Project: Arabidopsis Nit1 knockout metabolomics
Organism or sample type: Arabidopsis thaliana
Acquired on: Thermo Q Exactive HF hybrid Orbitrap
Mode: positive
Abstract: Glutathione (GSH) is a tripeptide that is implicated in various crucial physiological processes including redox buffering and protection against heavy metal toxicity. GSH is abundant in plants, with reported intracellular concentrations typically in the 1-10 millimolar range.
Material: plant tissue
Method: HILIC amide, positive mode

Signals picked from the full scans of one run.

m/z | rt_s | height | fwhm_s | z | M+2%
146.0636 | 218 | 6.3e6 | 13 | - | -
200.0920 | 219 | 7.4e6 | 8 | - | -
193.0499 | 219 | 4.3e6 | 8 | - | -
111.0555 | 219 | 3.3e6 | 15 | 1 | -
427.1735 | 219 | 3.2e6 | 7 | 1 | 8
196.0642 | 219 | 2.8e6 | 62 | - | -
369.1186 | 219 | 2.7e6 | 9 | 1 | -
362.1816 | 219 | 2.4e6 | 5 | 1 | -
139.0392 | 219 | 2.1e6 | 9 | - | -
154.0501 | 219 | 1.8e6 | 14 | - | -
109.1014 | 219 | 1.5e6 | 17 | - | -
90.0551 | 219 | 1.6e6 | 4 | - | -
92.0371 | 219 | 1.2e6 | 8 | - | -
212.1033 | 221 | 3.0e6 | 16 | 1 | -
134.0813 | 221 | 2.0e6 | 5 | - | -
355.1030 | 221 | 5.5e6 | 8 | - | -
133.0650 | 221 | 1.4e6 | 9 | - | -
369.1914 | 222 | 3.9e6 | 9 | 1 | -
318.3008 | 222 | 3.3e6 | 3 | 1 | -
170.1403 | 223 | 2.1e6 | 2 | - | -
176.0920 | 223 | 1.4e6 | 6 | - | -
120.0446 | 224 | 2.6e6 | 3 | - | -
158.0814 | 224 | 1.2e6 | 9 | - | -
100.0759 | 225 | 6.8e6 | 8 | - | -
156.1134 | 228 | 9.3e6 | 5 | - | -
378.1765 | 228 | 8.8e6 | 13 | 1 | -
146.0636 | 228 | 7.2e6 | 3 | - | -
240.8665 | 228 | 3.9e6 | 17 | - | -
282.0977 | 228 | 3.2e6 | 9 | 1 | -
120.0446 | 228 | 3.0e6 | 2 | 1 | -
233.0595 | 228 | 2.9e6 | 6 | 1 | -
160.0607 | 228 | 2.6e6 | 11 | 1 | -
123.1170 | 228 | 2.1e6 | 14 | - | -
341.8183 | 228 | 2.1e6 | 17 | - | -
114.0552 | 228 | 1.9e6 | 15 | - | -
186.0223 | 228 | 1.7e6 | 4 | - | -
131.0493 | 228 | 1.4e6 | 2 | - | -
181.0862 | 228 | 1.2e6 | 15 | 1 | -
139.9149 | 228 | 7.0e6 | 19 | - | -
84.0446 | 228 | 2.6e6 | 39 | - | -
141.0548 | 228 | 2.4e6 | 9 | - | -
199.0968 | 228 | 2.1e6 | 14 | 1 | -
85.0650 | 228 | 1.8e6 | 8 | - | -
341.0640 | 228 | 1.3e6 | 6 | 1 | -
111.0554 | 232 | 1.9e6 | 3 | 1 | -
282.0613 | 232 | 7.8e6 | 4 | 1 | -
146.0636 | 232 | 7.7e6 | 7 | - | -
282.1552 | 232 | 4.1e6 | 13 | 1 | -
353.1924 | 232 | 2.5e6 | 11 | 1 | -
85.0649 | 232 | 2.4e6 | 7 | - | -
226.1522 | 232 | 2.1e6 | 14 | - | -
112.0395 | 232 | 2.0e6 | 8 | - | -
298.0563 | 232 | 1.9e6 | 4 | 1 | -
223.0604 | 232 | 1.7e6 | 8 | - | -
431.2395 | 232 | 1.6e6 | 8 | - | -
358.1502 | 232 | 1.3e6 | 5 | 1 | 19
236.1132 | 232 | 1.2e6 | 7 | - | -
174.1127 | 232 | 2.0e6 | 11 | 1 | -
280.0456 | 232 | 1.9e6 | 3 | - | -
84.0446 | 233 | 2.6e6 | 5 | - | -
85.0285 | 234 | 4.0e6 | 3 | - | -
411.1058 | 234 | 1.3e6 | 5 | - | -
247.0582 | 234 | 1.4e6 | 5 | - | -
100.0759 | 235 | 6.7e6 | 7 | - | -
558.2818 | 236 | 7.8e6 | 4 | 1 | 7
103.0544 | 237 | 5.0e6 | 7 | 1 | -
180.0869 | 237 | 4.5e6 | 15 | 1 | -
333.1185 | 237 | 3.6e6 | 12 | 1 | -
365.1213 | 237 | 3.5e6 | 3 | 1 | -
97.0286 | 237 | 3.1e6 | 7 | 1 | -
211.0968 | 237 | 1.7e6 | 7 | - | -
155.0704 | 237 | 1.6e6 | 5 | - | -
137.0599 | 237 | 1.5e6 | 5 | - | -
388.1962 | 237 | 1.3e6 | 6 | - | -
111.0442 | 237 | 1.2e6 | 14 | - | -
92.0371 | 237 | 1.2e6 | 2 | - | -
161.0599 | 237 | 2.5e6 | 8 | 1 | -
395.1319 | 237 | 1.5e6 | 2 | 1 | -
100.0758 | 238 | 6.6e6 | 3 | - | -
158.0272 | 238 | 4.5e6 | 5 | - | -
101.0599 | 238 | 1.2e6 | 2 | - | -
163.0604 | 239 | 3.6e6 | 12 | 1 | -
145.0497 | 239 | 6.2e6 | 13 | 1 | -
85.0286 | 239 | 5.5e6 | 9 | 1 | -
209.1023 | 239 | 5.0e6 | 12 | 1 | -
117.0852 | 239 | 1.8e6 | 3 | - | -
127.0391 | 240 | 3.4e6 | 15 | 1 | 8
97.0286 | 240 | 3.4e6 | 8 | - | -
142.0977 | 240 | 3.3e6 | 4 | 1 | -
170.0576 | 240 | 3.0e6 | 6 | 1 | -
125.0711 | 240 | 1.7e6 | 23 | - | -
231.0843 | 240 | 1.2e6 | 9 | 1 | -
318.1552 | 241 | 8.7e6 | 6 | 1 | 2
150.0763 | 241 | 4.8e6 | 9 | 1 | -
131.0493 | 241 | 5.9e6 | 3 | - | -
202.1263 | 241 | 1.2e6 | 55 | - | -
146.0636 | 242 | 8.1e6 | 3 | - | -
83.0493 | 242 | 4.3e6 | 8 | - | -
119.0705 | 242 | 4.2e6 | 7 | - | -
84.0446 | 242 | 3.1e6 | 9 | - | -
109.0286 | 242 | 1.6e6 | 14 | - | -
71.0493 | 242 | 1.3e6 | 4 | - | -
184.0607 | 243 | 1.3e6 | 18 | - | -
254.1026 | 243 | 1.1e6 | 2 | - | -
216.0857 | 244 | 4.9e6 | 41 | - | -
141.0006 | 244 | 1.9e6 | 99 | - | -
84.0445 | 245 | 2.7e6 | 2 | - | -
162.0551 | 245 | 9.2e6 | 9 | - | -
140.0470 | 245 | 7.1e6 | 5 | 1 | -
131.0493 | 245 | 4.8e6 | 4 | - | -
320.1345 | 245 | 4.8e6 | 9 | 1 | -
118.0653 | 245 | 3.1e6 | 41 | - | -
60.0560 | 245 | 1.7e6 | 3 | - | -
211.1194 | 245 | 1.4e6 | 4 | - | -
141.0660 | 246 | 4.0e6 | 3 | 1 | -
84.0445 | 246 | 3.1e6 | 4 | - | -
196.0818 | 246 | 1.8e6 | 4 | - | -
211.1332 | 246 | 5.5e6 | 1 | - | -
232.0277 | 246 | 3.4e6 | 1 | - | -
147.0653 | 246 | 3.0e6 | 33 | - | -
199.1331 | 246 | 2.0e6 | 1 | - | -
229.1438 | 246 | 2.0e6 | 1 | - | -
135.1169 | 246 | 1.9e6 | 2 | - | -
195.1382 | 246 | 1.4e6 | 2 | - | -
129.0548 | 246 | 1.3e6 | 17 | - | -
210.0611 | 246 | 7.6e6 | 2 | 1 | -
328.1429 | 246 | 7.3e6 | 1 | - | -
326.1271 | 246 | 2.9e6 | 2 | - | -
240.0869 | 246 | 2.3e6 | 1 | - | -
281.1413 | 246 | 2.3e6 | 3 | - | -
138.0187 | 246 | 2.2e6 | 1 | - | -
227.0916 | 246 | 2.0e6 | 7 | 1 | -
185.1175 | 246 | 1.6e6 | 1 | - | -
227.1274 | 246 | 1.6e6 | 2 | - | -
227.1644 | 246 | 1.5e6 | 5 | 1 | -
71.0493 | 246 | 1.3e6 | 4 | - | -
178.0712 | 246 | 1.3e6 | 4 | - | -
236.1131 | 246 | 1.1e6 | 4 | - | -
380.1921 | 247 | 8.4e6 | 14 | 1 | 2
406.2078 | 247 | 7.6e6 | 4 | 1 | -
312.1657 | 247 | 2.1e6 | 9 | 1 | -
270.1187 | 247 | 2.1e6 | 4 | 1 | -
164.0919 | 247 | 2.0e6 | 3 | 1 | -
225.0870 | 247 | 1.7e6 | 4 | 1 | -
323.2585 | 247 | 1.5e6 | 13 | 1 | -
432.2596 | 247 | 1.4e6 | 3 | - | -
503.3221 | 247 | 2.1e6 | 3 | 1 | -
310.1500 | 247 | 1.5e6 | 11 | - | -
113.0599 | 247 | 1.1e6 | 18 | - | -
314.1813 | 248 | 9.8e6 | 9 | 1 | -
146.0636 | 248 | 9.0e6 | 25 | - | -
170.1178 | 248 | 6.6e6 | 32 | 1 | -
188.1284 | 248 | 3.6e6 | 25 | 1 | -
135.1017 | 248 | 1.7e6 | 9 | - | -
323.1639 | 248 | 1.5e6 | 4 | 1 | -
143.0817 | 248 | 1.2e6 | 18 | - | -
189.1276 | 251 | 4.7e6 | 11 | 1 | -
219.1018 | 251 | 1.6e6 | 14 | - | -
148.0606 | 254 | 6.6e6 | 7 | 1 | -
210.0612 | 254 | 1.8e6 | 11 | - | -
120.0657 | 254 | 1.2e6 | 10 | - | -
540.2448 | 255 | 4.0e6 | 12 | 1 | 7
385.1475 | 255 | 1.8e6 | 11 | - | -
243.1231 | 257 | 2.3e6 | 4 | 1 | -
236.1131 | 257 | 1.4e6 | 6 | - | -
418.2077 | 257 | 1.2e6 | 7 | 1 | -
207.1018 | 257 | 1.1e6 | 5 | 1 | -
225.1124 | 257 | 2.3e6 | 5 | 1 | -
151.0756 | 257 | 1.8e6 | 8 | 1 | -
261.1337 | 257 | 1.6e6 | 4 | 1 | -
131.0493 | 257 | 2.9e6 | 5 | - | -
361.1973 | 257 | 2.3e6 | 6 | 1 | -
284.1133 | 257 | 1.9e6 | 25 | - | -
103.0544 | 257 | 1.3e6 | 9 | - | -
136.0620 | 258 | 3.0e6 | 2 | - | -
100.0758 | 258 | 8.7e6 | 19 | - | -
191.1028 | 258 | 2.1e6 | 8 | - | -
319.1292 | 259 | 2.4e6 | 10 | - | -
118.0653 | 259 | 2.1e6 | 38 | - | -
339.1768 | 259 | 1.4e6 | 9 | - | -
131.0493 | 260 | 3.2e6 | 2 | 1 | -
194.1543 | 260 | 1.4e6 | 187 | - | -
163.0755 | 260 | 6.4e6 | 10 | 1 | -
365.1213 | 261 | 1.3e6 | 11 | - | -
289.0922 | 263 | 7.2e6 | 13 | 1 | 2
268.1396 | 263 | 5.8e6 | 10 | - | -
409.1838 | 263 | 3.5e6 | 12 | 1 | -
127.0391 | 263 | 3.3e6 | 14 | 1 | -
318.1552 | 263 | 3.3e6 | 12 | 1 | -
321.1450 | 263 | 2.5e6 | 10 | - | -
316.0668 | 263 | 2.2e6 | 18 | - | -
369.1913 | 263 | 2.1e6 | 9 | 1 | -
161.0599 | 263 | 2.1e6 | 9 | 1 | -
291.1740 | 263 | 1.9e6 | 9 | 1 | -
395.1319 | 263 | 1.8e6 | 7 | 1 | -
182.0814 | 263 | 1.4e6 | 9 | - | -
211.0969 | 263 | 1.3e6 | 9 | - | -
192.0657 | 263 | 1.1e6 | 5 | - | -
100.0758 | 265 | 8.7e6 | 17 | - | -
104.1071 | 266 | 2.0e6 | 10 | - | -
227.0917 | 266 | 1.8e6 | 10 | 1 | -
61.0400 | 267 | 1.6e6 | 44 | - | -
492.1506 | 268 | 1.5e6 | 9 | 1 | -
126.0551 | 268 | 1.4e6 | 2 | - | -
186.1491 | 269 | 5.1e6 | 6 | 1 | -
199.1444 | 269 | 1.6e6 | 7 | 1 | -
478.1241 | 269 | 1.2e6 | 10 | 1 | -
361.1975 | 269 | 6.3e6 | 5 | 1 | -
302.1239 | 269 | 2.5e6 | 8 | 1 | -
104.1071 | 269 | 2.2e6 | 2 | - | -
257.1135 | 269 | 2.0e6 | 9 | 1 | -
138.1279 | 269 | 1.7e6 | 7 | 1 | -
218.1034 | 269 | 1.5e6 | 10 | - | -
88.0758 | 269 | 3.6e6 | 51 | - | -
144.0657 | 270 | 7.5e6 | 5 | 1 | -
126.0552 | 270 | 3.2e6 | 5 | 1 | -
325.1862 | 272 | 7.5e6 | 9 | 1 | -
343.1757 | 272 | 3.1e6 | 9 | 1 | -
282.0977 | 272 | 1.4e6 | 9 | 1 | -
146.0636 | 274 | 6.7e6 | 62 | - | -
130.1592 | 274 | 3.3e6 | 28 | - | -
166.0726 | 274 | 2.0e6 | 10 | 1 | -
104.1072 | 275 | 3.4e6 | 3 | - | -
87.0806 | 275 | 2.9e6 | 8 | - | -
280.1395 | 275 | 1.6e6 | 9 | - | -
378.1764 | 276 | 2.2e6 | 8 | 1 | -
279.1079 | 276 | 2.0e6 | 8 | 1 | -
117.0548 | 276 | 1.6e6 | 7 | - | -
211.1333 | 276 | 1.5e6 | 6 | - | -
296.1345 | 277 | 9.3e6 | 7 | 1 | -
87.0806 | 277 | 4.2e6 | 2 | 1 | -
181.0531 | 277 | 2.0e6 | 5 | 1 | -
111.0554 | 277 | 1.2e6 | 32 | - | -
404.1921 | 278 | 8.4e6 | 6 | 1 | 3
230.1391 | 278 | 7.7e6 | 18 | 1 | -
303.1055 | 278 | 3.9e6 | 4 | 1 | 20
409.1475 | 278 | 2.7e6 | 4 | 1 | -
366.2128 | 278 | 2.5e6 | 5 | 1 | 27
162.0551 | 278 | 2.4e6 | 5 | - | -
233.0594 | 278 | 2.3e6 | 4 | - | -
145.0497 | 278 | 1.7e6 | 7 | - | -
225.1124 | 278 | 1.5e6 | 6 | - | -
85.0285 | 278 | 1.4e6 | 6 | - | -
316.0667 | 278 | 1.3e6 | 4 | - | -
180.0869 | 278 | 1.3e6 | 7 | - | -
153.1276 | 278 | 1.3e6 | 7 | 1 | -
101.0599 | 278 | 1.2e6 | 8 | - | -
301.0898 | 278 | 1.2e6 | 5 | - | -
104.1071 | 278 | 4.3e6 | 3 | - | -
210.0612 | 278 | 3.6e6 | 4 | 1 | -
87.0806 | 278 | 3.1e6 | 4 | 1 | -
99.0442 | 279 | 1.9e6 | 4 | - | -
254.1238 | 279 | 4.8e6 | 12 | 1 | -
259.0793 | 279 | 1.3e6 | 5 | - | -
117.0795 | 279 | 1.3e6 | 2 | - | -
130.1592 | 280 | 2.6e6 | 21 | - | -
117.0791 | 280 | 2.3e6 | 6 | - | -
100.0759 | 281 | 8.9e6 | 2 | - | -
104.1071 | 281 | 5.9e6 | 3 | - | -
99.0442 | 281 | 1.4e6 | 3 | - | -
295.0849 | 281 | 1.3e6 | 4 | - | -
219.1018 | 281 | 1.1e6 | 8 | - | -
540.2448 | 282 | 2.0e6 | 8 | 1 | -
573.2858 | 282 | 1.8e6 | 6 | 1 | -
343.2960 | 282 | 1.4e6 | 4 | 1 | -
118.0820 | 282 | 6.0e6 | 6 | 1 | -
116.0792 | 282 | 1.5e6 | 4 | - | -
121.0860 | 283 | 1.7e6 | 2 | - | -
464.2800 | 284 | 5.6e6 | 5 | 1 | 5
104.1071 | 284 | 8.5e6 | 4 | - | -
117.0628 | 285 | 1.1e6 | 6 | - | -
399.2170 | 285 | 8.0e6 | 4 | 1 | -
224.0920 | 285 | 2.9e6 | 7 | - | -
570.2189 | 285 | 2.8e6 | 7 | 1 | -
477.2754 | 285 | 1.6e6 | 6 | 1 | -
99.0442 | 285 | 1.3e6 | 6 | - | -
121.0860 | 286 | 6.7e6 | 3 | - | -
373.1287 | 286 | 3.5e6 | 6 | 1 | -
355.1181 | 286 | 1.3e6 | 5 | 1 | -
306.1010 | 286 | 1.1e6 | 12 | - | -
100.0758 | 286 | 8.7e6 | 5 | - | -
60.0811 | 286 | 1.3e6 | 5 | - | -
118.0885 | 287 | 8.8e6 | 2 | - | -
102.1280 | 287 | 5.7e6 | 3 | - | -
200.0920 | 287 | 2.0e6 | 4 | 1 | -
579.1717 | 288 | 9.8e6 | 5 | 1 | 7
142.0865 | 288 | 3.5e6 | 10 | - | -
433.1135 | 288 | 2.8e6 | 5 | - | -
267.0980 | 288 | 2.4e6 | 5 | - | -
176.1106 | 288 | 1.6e6 | 7 | 1 | -
344.1920 | 289 | 1.2e6 | 9 | - | -
100.0759 | 290 | 8.6e6 | 12 | - | -
222.0984 | 291 | 7.9e6 | 6 | 1 | -
384.1515 | 291 | 6.0e6 | 6 | 1 | 8
328.1971 | 291 | 3.4e6 | 9 | 1 | -
352.1608 | 291 | 2.6e6 | 6 | 1 | -
283.1392 | 291 | 2.2e6 | 8 | 1 | -
600.2296 | 291 | 2.0e6 | 7 | - | -
350.1451 | 291 | 1.6e6 | 6 | - | -
368.2287 | 291 | 1.2e6 | 5 | 1 | -
177.0661 | 291 | 1.4e6 | 14 | 1 | -
124.1123 | 291 | 1.1e6 | 7 | - | -
163.1331 | 292 | 6.0e6 | 8 | 1 | -
354.1764 | 292 | 1.6e6 | 7 | - | -
406.2441 | 292 | 1.3e6 | 14 | - | -
171.0654 | 292 | 1.2e6 | 6 | - | -
92.0370 | 292 | 1.2e6 | 3 | - | -
409.1476 | 292 | 4.4e6 | 4 | 1 | -
516.1809 | 292 | 1.2e6 | 6 | 1 | -
325.1862 | 293 | 9.2e6 | 6 | 1 | 3
163.1331 | 294 | 6.4e6 | 4 | 1 | -
267.1443 | 294 | 6.0e6 | 8 | 1 | -
289.1263 | 294 | 4.9e6 | 5 | 1 | -
347.1683 | 294 | 3.5e6 | 5 | 1 | -
145.1225 | 294 | 3.3e6 | 6 | 1 | 6
83.0857 | 294 | 1.4e6 | 6 | - | -
284.1708 | 294 | 8.9e6 | 8 | 1 | 2
326.1240 | 295 | 5.3e6 | 6 | 1 | -
720.5551 | 295 | 2.4e6 | 7 | - | -
61.0400 | 295 | 1.4e6 | 41 | - | -
371.1456 | 295 | 4.0e6 | 6 | 1 | 4
207.0656 | 295 | 2.4e6 | 7 | 1 | -
231.1343 | 295 | 2.2e6 | 6 | 1 | -
376.1009 | 295 | 1.4e6 | 5 | 1 | -
192.0658 | 296 | 2.7e6 | 5 | - | -
207.1056 | 296 | 1.9e6 | 5 | 1 | -
156.1022 | 296 | 1.4e6 | 6 | 1 | -
189.0948 | 296 | 1.2e6 | 4 | - | -
135.1017 | 297 | 3.1e6 | 3 | 1 | -
105.1105 | 297 | 2.8e6 | 6 | - | -
175.1484 | 297 | 2.4e6 | 7 | 1 | -
191.1433 | 297 | 2.3e6 | 14 | 1 | -
343.1757 | 297 | 1.5e6 | 7 | - | -
113.1636 | 298 | 2.9e6 | 2 | - | -
141.0660 | 298 | 3.1e6 | 4 | - | -
102.1279 | 299 | 7.4e6 | 13 | - | -
158.0814 | 299 | 6.9e6 | 3 | - | -
135.1017 | 299 | 3.6e6 | 5 | - | -
377.1611 | 299 | 2.5e6 | 3 | 1 | -
525.3643 | 299 | 1.8e6 | 4 | 1 | -
153.1276 | 299 | 3.4e6 | 11 | - | -
297.1549 | 299 | 3.1e6 | 8 | 1 | -
400.2369 | 299 | 1.4e6 | 4 | 1 | -
100.0758 | 299 | 8.5e6 | 4 | - | -
102.1280 | 300 | 7.1e6 | 3 | 1 | 39
104.1007 | 300 | 1.4e6 | 4 | - | -
104.0864 | 300 | 1.4e6 | 2 | - | -
570.2191 | 301 | 1.8e6 | 7 | - | -
478.1241 | 301 | 1.6e6 | 2 | - | -
138.1279 | 301 | 1.4e6 | 3 | - | -
218.1035 | 301 | 1.3e6 | 3 | - | -
112.0758 | 301 | 9.2e6 | 2 | - | -
103.8150 | 301 | 1.3e6 | 3 | - | -
104.3994 | 301 | 1.3e6 | 3 | - | -
108.1321 | 302 | 1.1e6 | 4 | - | -
70.0653 | 302 | 8.4e6 | 3 | - | -
558.1914 | 302 | 1.7e6 | 5 | - | -
140.0708 | 303 | 5.9e6 | 3 | - | -
102.1279 | 303 | 4.9e6 | 2 | - | -
177.0484 | 303 | 2.8e6 | 4 | 1 | -
457.2073 | 303 | 2.2e6 | 10 | - | -
373.1287 | 303 | 2.2e6 | 5 | 1 | -
158.0729 | 303 | 2.1e6 | 5 | - | -
133.1014 | 303 | 1.3e6 | 3 | - | -
147.0554 | 303 | 1.1e6 | 5 | - | -
206.0512 | 303 | 6.8e6 | 5 | 1 | 6
474.2341 | 303 | 6.5e6 | 3 | 1 | -
496.1062 | 303 | 6.2e6 | 5 | 1 | 8
479.0796 | 303 | 4.8e6 | 5 | 1 | -
205.0433 | 303 | 3.8e6 | 5 | 1 | -
117.0574 | 303 | 3.2e6 | 4 | 1 | -
118.0653 | 303 | 2.4e6 | 21 | - | -
513.1331 | 303 | 2.1e6 | 5 | 1 | -
319.1452 | 303 | 1.6e6 | 4 | - | -
116.0708 | 305 | 6.3e6 | 4 | 1 | -
70.0653 | 305 | 9.5e6 | 4 | - | -
102.1279 | 306 | 5.2e6 | 4 | 1 | -
321.1379 | 306 | 9.9e6 | 9 | 1 | -
140.0708 | 306 | 8.8e6 | 6 | 1 | -
116.0708 | 306 | 8.6e6 | 3 | 1 | -
175.1154 | 306 | 4.3e6 | 3 | 1 | -
160.0850 | 306 | 2.1e6 | 8 | - | -
84.2884 | 306 | 1.4e6 | 8 | - | -
92.0370 | 306 | 1.4e6 | 2 | - | -
111.0918 | 306 | 1.2e6 | 51 | - | -
113.0792 | 306 | 1.2e6 | 5 | - | -
400.2370 | 306 | 1.1e6 | 3 | - | -
100.0758 | 306 | 8.1e6 | 11 | - | -
579.1718 | 306 | 5.1e6 | 3 | 1 | 7
433.1137 | 306 | 1.4e6 | 3 | 1 | -
162.0948 | 307 | 1.9e6 | 4 | - | -
196.0463 | 308 | 4.2e6 | 4 | - | -
176.1107 | 308 | 2.8e6 | 3 | - | -
158.0891 | 308 | 2.6e6 | 8 | - | -
342.1164 | 308 | 7.7e6 | 6 | 1 | 3
639.2616 | 308 | 2.5e6 | 5 | 1 | -
158.0876 | 308 | 1.9e6 | 9 | - | -
482.1875 | 308 | 1.3e6 | 5 | 1 | -
358.0904 | 308 | 1.2e6 | 5 | - | -
365.1924 | 309 | 9.7e6 | 7 | 1 | 3
